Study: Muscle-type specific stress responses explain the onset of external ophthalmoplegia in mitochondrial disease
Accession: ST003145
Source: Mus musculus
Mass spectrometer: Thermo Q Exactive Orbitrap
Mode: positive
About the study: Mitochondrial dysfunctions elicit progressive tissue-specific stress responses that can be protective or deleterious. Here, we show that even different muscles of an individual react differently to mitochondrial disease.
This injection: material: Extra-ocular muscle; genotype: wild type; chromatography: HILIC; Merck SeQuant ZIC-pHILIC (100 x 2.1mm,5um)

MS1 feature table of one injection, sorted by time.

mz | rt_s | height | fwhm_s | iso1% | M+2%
521.068 | 696 | 1.9e5 | 14 | - | -
212.107 | 696 | 1.8e5 | 13 | - | -
541.034 | 696 | 1.4e5 | 7 | - | -
482.091 | 696 | 1.4e5 | 8 | - | -
388.181 | 696 | 1.2e5 | 21 | - | -
543.049 | 696 | 1.1e5 | 7 | - | -
125.071 | 696 | 9.6e4 | 15 | - | -
242.127 | 696 | 8.9e4 | 12 | - | -
342.139 | 696 | 8.4e4 | 13 | - | -
428.037 | 697 | 1.4e6 | 20 | 11 | -
107.090 | 697 | 1.1e6 | 14 | 9 | -
524.150 | 697 | 2.3e5 | 13 | - | -
224.103 | 697 | 1.7e5 | 12 | - | -
119.035 | 697 | 1.5e5 | 12 | - | -
179.129 | 697 | 1.1e5 | 5 | - | -
168.044 | 698 | 9.4e5 | 12 | - | -
349.072 | 698 | 5.2e5 | 12 | - | -
58.065 | 698 | 3.4e5 | 11 | - | -
235.092 | 698 | 2.6e5 | 11 | - | -
424.086 | 698 | 2.0e5 | 13 | - | -
182.024 | 698 | 1.6e5 | 36 | - | -
119.058 | 698 | 1.4e5 | 11 | - | -
56.013 | 698 | 1.2e5 | 22 | - | -
139.050 | 698 | 1.1e5 | 26 | - | -
589.176 | 698 | 1.1e5 | 8 | - | -
130.061 | 698 | 1.1e5 | 12 | - | -
443.134 | 698 | 1.1e5 | 22 | - | -
178.072 | 698 | 1.0e5 | 14 | - | -
349.083 | 699 | 1.8e5 | 11 | - | -
691.170 | 699 | 1.6e5 | 9 | - | -
329.149 | 699 | 1.6e5 | 11 | - | -
452.117 | 699 | 1.4e5 | 8 | - | -
454.097 | 699 | 1.2e5 | 11 | - | -
504.124 | 699 | 1.1e5 | 11 | - | -
115.039 | 699 | 9.1e4 | 16 | - | -
349.226 | 699 | 8.5e4 | 13 | - | -
394.112 | 700 | 4.8e5 | 12 | - | -
233.067 | 700 | 4.8e5 | 13 | - | -
387.010 | 700 | 3.0e5 | 12 | - | -
101.035 | 700 | 2.8e5 | 12 | - | -
87.262 | 700 | 1.5e5 | 11 | - | -
466.108 | 700 | 1.4e5 | 6 | - | -
77.453 | 700 | 8.5e4 | 9 | - | -
719.083 | 702 | 9.9e5 | 11 | 20 | -
97.028 | 702 | 9.3e5 | 13 | 8 | -
241.049 | 702 | 7.4e5 | 11 | - | -
231.026 | 702 | 6.7e5 | 15 | - | -
138.043 | 702 | 5.7e5 | 13 | - | -
579.074 | 702 | 4.2e5 | 8 | 16 | -
338.076 | 702 | 2.8e5 | 11 | - | -
366.081 | 702 | 1.8e5 | 13 | - | -
427.031 | 702 | 1.7e5 | 16 | - | -
77.454 | 702 | 1.6e5 | 8 | - | -
192.032 | 702 | 1.5e5 | 20 | - | -
601.055 | 702 | 1.4e5 | 14 | - | -
263.031 | 702 | 1.3e5 | 12 | - | -
157.011 | 702 | 1.0e5 | 9 | - | -
589.095 | 702 | 9.4e4 | 7 | - | -
198.076 | 702 | 8.5e4 | 14 | - | -
118.065 | 703 | 1.9e5 | 9 | - | -
412.050 | 703 | 1.5e5 | 13 | - | -
102.130 | 703 | 1.5e5 | 9 | - | -
159.028 | 703 | 1.0e5 | 18 | - | -
408.992 | 703 | 9.4e4 | 9 | - | -
212.149 | 703 | 8.5e4 | 35 | - | -
59.061 | 704 | 2.0e6 | 6 | - | -
142.026 | 704 | 9.2e5 | 3 | - | -
232.129 | 705 | 1.3e6 | 12 | 9 | -
490.073 | 705 | 4.4e5 | 11 | - | -
741.065 | 705 | 2.6e5 | 12 | - | -
164.107 | 705 | 2.2e5 | 26 | - | -
247.129 | 705 | 2.2e5 | 9 | - | -
158.145 | 705 | 1.8e5 | 27 | - | -
215.103 | 705 | 1.5e5 | 13 | - | -
118.090 | 705 | 1.1e5 | 20 | - | -
365.105 | 706 | 1.4e6 | 22 | - | -
198.085 | 706 | 6.2e5 | 6 | - | -
415.000 | 706 | 5.9e5 | 18 | - | -
250.093 | 706 | 3.0e5 | 14 | - | -
260.135 | 706 | 2.3e5 | 12 | - | -
450.018 | 706 | 2.3e5 | 27 | - | -
261.120 | 706 | 2.2e5 | 13 | - | -
763.045 | 706 | 1.0e5 | 5 | - | -
216.123 | 706 | 1.0e5 | 32 | - | -
150.128 | 706 | 9.5e4 | 9 | - | -
148.004 | 706 | 8.5e4 | 27 | - | -
235.080 | 708 | 2.1e5 | 14 | - | -
477.001 | 708 | 1.8e5 | 16 | - | -
250.051 | 708 | 1.7e5 | 14 | - | -
298.097 | 708 | 1.7e5 | 35 | - | -
560.982 | 708 | 9.4e4 | 18 | - | -
260.197 | 708 | 8.9e4 | 12 | - | -
324.059 | 709 | 4.8e5 | 12 | - | -
158.147 | 709 | 3.6e5 | 14 | - | -
512.055 | 709 | 2.5e5 | 8 | - | -
120.966 | 709 | 1.0e5 | 21 | - | -
253.008 | 710 | 8.9e5 | 20 | - | -
346.041 | 710 | 2.3e5 | 21 | - | -
534.037 | 710 | 1.2e5 | 9 | - | -
214.180 | 710 | 1.0e5 | 23 | - | -
164.008 | 711 | 1.6e6 | 14 | 3 | -
213.016 | 711 | 2.7e5 | 12 | - | -
416.003 | 711 | 1.3e5 | 8 | - | -
436.982 | 711 | 1.2e5 | 14 | - | -
498.982 | 711 | 1.1e5 | 9 | - | -
290.146 | 711 | 1.1e5 | 12 | - | -
274.990 | 712 | 5.4e5 | 16 | - | -
137.984 | 712 | 1.9e5 | 93 | - | -
148.935 | 712 | 9.1e4 | 15 | - | -
185.990 | 713 | 8.6e5 | 14 | - | -
158.147 | 713 | 5.9e5 | 21 | - | -
205.035 | 713 | 3.1e5 | 14 | - | -
247.965 | 713 | 2.3e5 | 12 | - | -
157.074 | 713 | 2.2e5 | 47 | - | -
156.070 | 713 | 1.4e5 | 21 | - | -
313.936 | 713 | 1.3e5 | 14 | - | -
278.125 | 713 | 1.0e5 | 19 | - | -
104.071 | 715 | 2.0e6 | 33 | - | -
335.074 | 715 | 1.6e6 | 11 | 11 | 3
106.972 | 715 | 1.0e6 | 8 | - | -
207.972 | 715 | 9.9e5 | 12 | - | -
142.948 | 715 | 4.9e5 | 4 | - | -
278.064 | 715 | 3.8e5 | 21 | - | -
140.143 | 715 | 2.5e5 | 36 | - | -
203.223 | 715 | 1.9e5 | 183 | - | -
158.207 | 715 | 1.1e5 | 13 | - | -
401.020 | 715 | 9.7e4 | 7 | - | -
118.122 | 715 | 8.6e4 | 23 | - | -
357.056 | 716 | 7.1e5 | 11 | - | -
379.037 | 716 | 3.1e5 | 9 | - | -
159.151 | 716 | 2.4e5 | 28 | - | -
245.074 | 716 | 1.7e5 | 13 | - | -
219.098 | 716 | 1.7e5 | 11 | - | -
146.115 | 716 | 1.6e5 | 8 | - | -
296.972 | 716 | 9.7e4 | 13 | - | -
174.113 | 716 | 8.9e4 | 27 | - | -
233.113 | 717 | 8.4e5 | 9 | 10 | -
162.087 | 717 | 1.7e5 | 11 | - | -
156.072 | 717 | 1.4e5 | 14 | - | -
216.087 | 718 | 2.6e5 | 11 | - | -
262.151 | 718 | 1.3e5 | 13 | - | -
85.065 | 718 | 1.0e5 | 26 | - | -
58.065 | 719 | 5.7e5 | 34 | - | -
87.044 | 719 | 4.3e5 | 16 | - | -
490.995 | 719 | 1.6e5 | 13 | - | -
128.948 | 719 | 1.4e5 | 12 | - | -
305.949 | 720 | 1.4e5 | 12 | - | -
276.155 | 720 | 1.2e5 | 11 | - | -
512.977 | 720 | 1.2e5 | 15 | - | -
203.007 | 720 | 1.2e5 | 18 | - | -
289.162 | 720 | 1.0e5 | 11 | - | -
207.005 | 720 | 9.9e4 | 18 | - | -
74.071 | 722 | 6.0e5 | 19 | - | -
447.067 | 722 | 5.1e5 | 12 | - | -
158.161 | 722 | 4.6e5 | 19 | - | -
175.083 | 722 | 2.3e5 | 12 | - | -
283.967 | 722 | 1.2e5 | 8 | - | -
160.158 | 722 | 1.2e5 | 16 | - | -
469.050 | 723 | 2.5e5 | 11 | - | -
304.162 | 723 | 1.9e5 | 22 | - | -
491.031 | 723 | 1.5e5 | 9 | - | -
462.873 | 723 | 1.0e5 | 8 | - | -
334.996 | 723 | 1.0e5 | 9 | - | -
217.950 | 723 | 9.5e4 | 15 | - | -
298.951 | 724 | 8.1e5 | 12 | - | -
233.149 | 724 | 7.2e5 | 11 | 14 | -
110.071 | 724 | 4.4e5 | 55 | - | -
144.102 | 724 | 1.6e5 | 9 | - | -
214.969 | 724 | 1.0e5 | 19 | - | -
200.975 | 725 | 1.8e6 | 13 | - | -
240.967 | 725 | 9.1e5 | 14 | - | -
320.933 | 725 | 8.8e5 | 11 | - | -
522.203 | 725 | 7.6e5 | 19 | 24 | -
418.910 | 725 | 2.5e5 | 8 | - | -
276.969 | 725 | 2.1e5 | 11 | - | -
440.892 | 725 | 1.8e5 | 12 | - | -
346.931 | 725 | 1.7e5 | 22 | - | -
212.212 | 725 | 1.6e5 | 113 | - | -
218.984 | 725 | 1.4e5 | 13 | - | -
162.112 | 725 | 1.2e5 | 7 | - | -
364.897 | 725 | 1.2e5 | 12 | - | -
220.019 | 725 | 9.9e4 | 14 | - | -
245.057 | 725 | 9.6e4 | 13 | - | -
356.978 | 725 | 9.4e4 | 6 | - | -
261.037 | 726 | 1.3e6 | 12 | 8 | -
527.158 | 726 | 7.1e5 | 21 | - | -
306.939 | 726 | 4.7e5 | 18 | - | -
342.915 | 726 | 4.3e5 | 11 | - | -
244.896 | 726 | 4.0e5 | 16 | - | -
360.883 | 726 | 1.9e5 | 11 | - | -
313.029 | 726 | 1.9e5 | 14 | - | -
346.027 | 726 | 1.7e5 | 14 | - | -
118.082 | 726 | 1.3e5 | 22 | - | -
123.117 | 726 | 1.0e5 | 23 | - | -
225.016 | 726 | 1.0e5 | 13 | - | -
396.928 | 726 | 8.9e4 | 6 | - | -
305.001 | 727 | 1.6e6 | 18 | 11 | -
240.925 | 727 | 1.4e6 | 16 | - | -
424.959 | 727 | 3.7e5 | 11 | - | -
402.978 | 727 | 3.5e5 | 12 | - | -
128.947 | 727 | 2.4e5 | 18 | - | -
232.140 | 727 | 1.8e5 | 18 | - | -
266.878 | 727 | 1.7e5 | 19 | - | -
220.925 | 727 | 1.1e5 | 19 | - | -
430.871 | 727 | 1.0e5 | 26 | - | -
152.071 | 727 | 9.9e4 | 19 | - | -
544.918 | 727 | 9.3e4 | 8 | - | -
243.026 | 729 | 8.0e5 | 20 | 7 | -
382.865 | 729 | 7.4e5 | 14 | - | -
326.983 | 729 | 5.0e5 | 20 | - | -
158.149 | 729 | 3.2e5 | 9 | - | -
293.084 | 729 | 2.8e5 | 12 | - | -
124.938 | 729 | 1.9e5 | 25 | - | -
156.138 | 729 | 1.8e5 | 37 | - | -
426.829 | 729 | 1.7e5 | 16 | - | -
164.922 | 729 | 1.4e5 | 13 | - | -
239.932 | 729 | 1.4e5 | 20 | - | -
446.941 | 729 | 1.3e5 | 12 | - | -
338.902 | 729 | 1.3e5 | 13 | - | -
164.937 | 729 | 1.2e5 | 23 | - | -
488.829 | 729 | 1.1e5 | 15 | - | -
238.898 | 729 | 9.0e4 | 28 | - | -
404.847 | 730 | 4.0e5 | 15 | - | -
449.077 | 730 | 3.1e5 | 13 | - | -
288.860 | 730 | 2.3e5 | 21 | - | -
528.161 | 730 | 1.7e5 | 18 | - | -
471.058 | 730 | 1.7e5 | 12 | - | -
502.824 | 730 | 1.4e5 | 8 | - | -
472.965 | 730 | 9.0e4 | 13 | - | -
306.871 | 731 | 1.7e6 | 20 | - | -
427.095 | 731 | 4.7e5 | 14 | - | -
346.889 | 731 | 4.0e5 | 18 | - | -
347.897 | 731 | 1.5e5 | 16 | - | -
549.139 | 731 | 1.2e5 | 22 | - | -
284.889 | 732 | 2.0e6 | 20 | - | -
183.975 | 732 | 1.8e6 | 23 | - | -
72.081 | 732 | 5.2e5 | 127 | - | -
226.930 | 732 | 3.6e5 | 28 | - | -
205.957 | 732 | 2.8e5 | 28 | - | -
158.161 | 732 | 2.3e5 | 9 | - | -
589.044 | 732 | 2.1e5 | 14 | - | -
166.934 | 732 | 1.8e5 | 32 | - | -
142.943 | 732 | 1.7e5 | 7 | - | -
144.952 | 732 | 1.7e5 | 20 | - | -
242.907 | 732 | 1.0e5 | 27 | - | -
426.991 | 732 | 9.9e4 | 11 | - | -
493.040 | 732 | 8.8e4 | 12 | - | -
346.863 | 733 | 2.7e5 | 19 | - | -
474.835 | 733 | 2.2e5 | 15 | - | -
584.088 | 733 | 2.0e5 | 13 | - | -
142.942 | 733 | 1.6e5 | 19 | - | -
558.817 | 733 | 1.5e5 | 15 | - | -
405.009 | 733 | 1.3e5 | 13 | - | -
514.853 | 733 | 1.2e5 | 21 | - | -
611.025 | 733 | 1.1e5 | 12 | - | -
180.904 | 733 | 9.4e4 | 23 | - | -
74.071 | 734 | 6.2e5 | 23 | - | -
328.852 | 734 | 5.3e5 | 19 | - | -
144.982 | 734 | 3.7e5 | 161 | - | -
390.853 | 734 | 2.4e5 | 18 | - | -
452.853 | 734 | 2.2e5 | 19 | - | -
412.834 | 734 | 1.8e5 | 16 | - | -
118.083 | 734 | 1.1e5 | 9 | - | -
260.880 | 734 | 9.6e4 | 18 | - | -
448.811 | 734 | 8.6e4 | 19 | - | -
368.871 | 736 | 2.0e5 | 18 | - | -
292.876 | 736 | 1.8e5 | 15 | - | -
620.817 | 736 | 1.1e5 | 15 | - | -
416.877 | 737 | 5.3e5 | 29 | - | -
438.859 | 737 | 4.4e5 | 27 | - | -
310.887 | 737 | 4.1e5 | 28 | - | -
394.895 | 737 | 3.1e5 | 26 | - | -
200.041 | 737 | 3.0e5 | 62 | - | -
273.167 | 737 | 1.6e5 | 55 | - | -
536.835 | 737 | 1.6e5 | 12 | - | -
394.934 | 737 | 1.4e5 | 7 | - | -
296.957 | 737 | 1.4e5 | 13 | - | -
158.165 | 737 | 1.2e5 | 28 | - | -
168.954 | 737 | 1.0e5 | 9 | - | -
598.835 | 737 | 9.4e4 | 14 | - | -
239.089 | 737 | 9.2e4 | 54 | - | -
248.912 | 738 | 1.4e6 | 32 | - | -
270.894 | 738 | 1.1e6 | 30 | - | -
332.869 | 738 | 9.0e5 | 32 | - | -
310.913 | 738 | 6.8e5 | 30 | - | -
354.876 | 738 | 5.0e5 | 34 | - | -
500.859 | 738 | 4.8e5 | 32 | - | -
245.949 | 738 | 3.7e5 | 28 | - | -
584.841 | 738 | 3.1e5 | 30 | - | -
252.993 | 738 | 2.9e5 | 20 | - | -
522.841 | 738 | 2.5e5 | 22 | - | -
478.877 | 738 | 2.0e5 | 30 | - | -
325.915 | 738 | 1.1e5 | 20 | - | -
291.130 | 738 | 8.6e4 | 14 | - | -
332.894 | 739 | 7.0e5 | 30 | - | -
174.149 | 739 | 3.5e5 | 23 | - | -
274.975 | 739 | 2.6e5 | 15 | - | -
368.845 | 739 | 1.6e5 | 19 | - | -
380.939 | 739 | 1.3e5 | 18 | - | -
350.879 | 739 | 1.3e5 | 21 | - | -
118.082 | 740 | 1.5e5 | 36 | - | -
314.967 | 740 | 1.5e5 | 9 | - | -
416.851 | 740 | 1.4e5 | 12 | - | -
596.940 | 740 | 1.0e5 | 12 | - | -
376.858 | 742 | 2.9e5 | 27 | - | -
398.840 | 742 | 2.7e5 | 21 | - | -
460.841 | 742 | 2.7e5 | 33 | - | -
181.008 | 742 | 1.2e5 | 15 | - | -
512.958 | 742 | 1.1e5 | 14 | - | -
527.886 | 742 | 9.6e4 | 36 | - | -
323.011 | 743 | 8.0e5 | 14 | - | -
309.017 | 743 | 7.1e5 | 13 | 10 | -
562.860 | 743 | 3.3e5 | 27 | - | -
622.964 | 743 | 3.2e5 | 12 | - | -
430.011 | 743 | 2.8e5 | 13 | - | -
383.116 | 743 | 2.3e5 | 11 | - | -
344.993 | 743 | 2.0e5 | 12 | - | -
198.097 | 743 | 1.4e5 | 11 | - | -
371.017 | 743 | 1.4e5 | 12 | - | -
157.083 | 743 | 1.3e5 | 40 | - | -
527.988 | 743 | 1.1e5 | 12 | - | -
386.047 | 744 | 9.3e5 | 13 | 11 | -
408.029 | 744 | 5.0e5 | 13 | - | -
215.125 | 744 | 2.2e5 | 63 | - | -
314.903 | 744 | 1.8e5 | 33 | - | -
388.957 | 744 | 1.7e5 | 14 | - | -
451.992 | 744 | 1.4e5 | 7 | - | -
277.103 | 744 | 1.3e5 | 11 | - | -
136.048 | 744 | 1.1e5 | 29 | - | -
658.940 | 744 | 9.1e4 | 9 | - | -
244.079 | 745 | 1.5e6 | 15 | 10 | -
140.068 | 745 | 3.6e5 | 20 | - | -
152.057 | 745 | 2.1e5 | 13 | - | -
560.963 | 745 | 1.4e5 | 9 | - | -
364.065 | 746 | 1.2e6 | 13 | 14 | -
178.059 | 746 | 8.6e5 | 21 | 9 | -
358.918 | 746 | 8.6e5 | 37 | 8 | -
216.066 | 746 | 2.2e5 | 20 | - | -
297.922 | 746 | 2.2e5 | 28 | - | -
606.822 | 746 | 1.5e5 | 35 | - | -
118.090 | 746 | 1.0e5 | 6 | - | -
382.905 | 746 | 9.7e4 | 20 | - | -
548.865 | 747 | 6.9e5 | 32 | - | -
128.949 | 747 | 6.4e5 | 14 | - | -
235.921 | 747 | 3.6e5 | 37 | - | -
225.035 | 747 | 1.6e5 | 13 | - | -
266.962 | 747 | 1.3e5 | 13 | - | -
689.210 | 747 | 1.2e5 | 19 | - | -
306.264 | 747 | 1.2e5 | 26 | - | -
446.941 | 747 | 1.2e5 | 13 | - | -
240.033 | 747 | 1.2e5 | 46 | - | -
684.254 | 747 | 1.1e5 | 14 | - | -
261.037 | 749 | 7.5e5 | 12 | 12 | -
348.964 | 749 | 3.5e5 | 11 | - | -
424.959 | 749 | 3.3e5 | 8 | - | -
570.847 | 749 | 3.0e5 | 29 | - | -
170.950 | 749 | 2.1e5 | 37 | - | -
402.977 | 749 | 1.9e5 | 12 | - | -
469.020 | 749 | 1.8e5 | 12 | - | -
508.846 | 749 | 1.7e5 | 28 | - | -
128.992 | 749 | 1.6e5 | 35 | - | -
485.064 | 749 | 1.6e5 | 11 | - | -
544.822 | 749 | 1.2e5 | 26 | - | -
556.947 | 749 | 1.1e5 | 11 | - | -
447.038 | 749 | 1.1e5 | 11 | - | -
508.942 | 749 | 9.0e4 | 11 | - | -
402.882 | 750 | 1.5e6 | 33 | 6 | -
371.044 | 750 | 1.5e6 | 11 | 16 | -
326.983 | 750 | 1.4e6 | 11 | 12 | -
148.060 | 750 | 1.4e6 | 11 | 9 | -
393.026 | 750 | 8.1e5 | 11 | 14 | -
128.958 | 750 | 6.6e5 | 41 | - | -
206.941 | 750 | 6.3e5 | 12 | - | -
243.026 | 750 | 4.8e5 | 12 | - | -
415.008 | 750 | 3.7e5 | 8 | - | -
225.016 | 750 | 3.5e5 | 12 | - | -
263.087 | 750 | 3.3e5 | 11 | - | -
472.965 | 750 | 3.3e5 | 12 | - | -
388.983 | 750 | 3.1e5 | 9 | - | -
228.922 | 750 | 3.0e5 | 11 | - | -
350.156 | 750 | 2.8e5 | 9 | - | -
287.087 | 750 | 2.7e5 | 9 | - | -
410.965 | 750 | 2.5e5 | 9 | - | -
494.947 | 750 | 2.5e5 | 11 | - | -
190.954 | 750 | 2.1e5 | 41 | - | -
432.947 | 750 | 2.0e5 | 7 | - | -
560.989 | 750 | 1.6e5 | 13 | - | -
288.944 | 750 | 1.5e5 | 12 | - | -
319.903 | 750 | 1.5e5 | 30 | - | -
486.838 | 750 | 1.4e5 | 28 | - | -
491.002 | 750 | 1.3e5 | 9 | - | -
234.930 | 750 | 1.2e5 | 19 | - | -
640.929 | 750 | 1.2e5 | 11 | - | -
498.990 | 750 | 1.1e5 | 12 | - | -
207.005 | 750 | 1.1e5 | 15 | - | -
256.175 | 750 | 8.6e4 | 58 | - | -
84.044 | 750 | 8.6e4 | 34 | - | -
278.063 | 751 | 8.6e5 | 11 | 8 | -
486.865 | 751 | 7.2e5 | 32 | - | -
128.957 | 751 | 5.8e5 | 28 | - | -
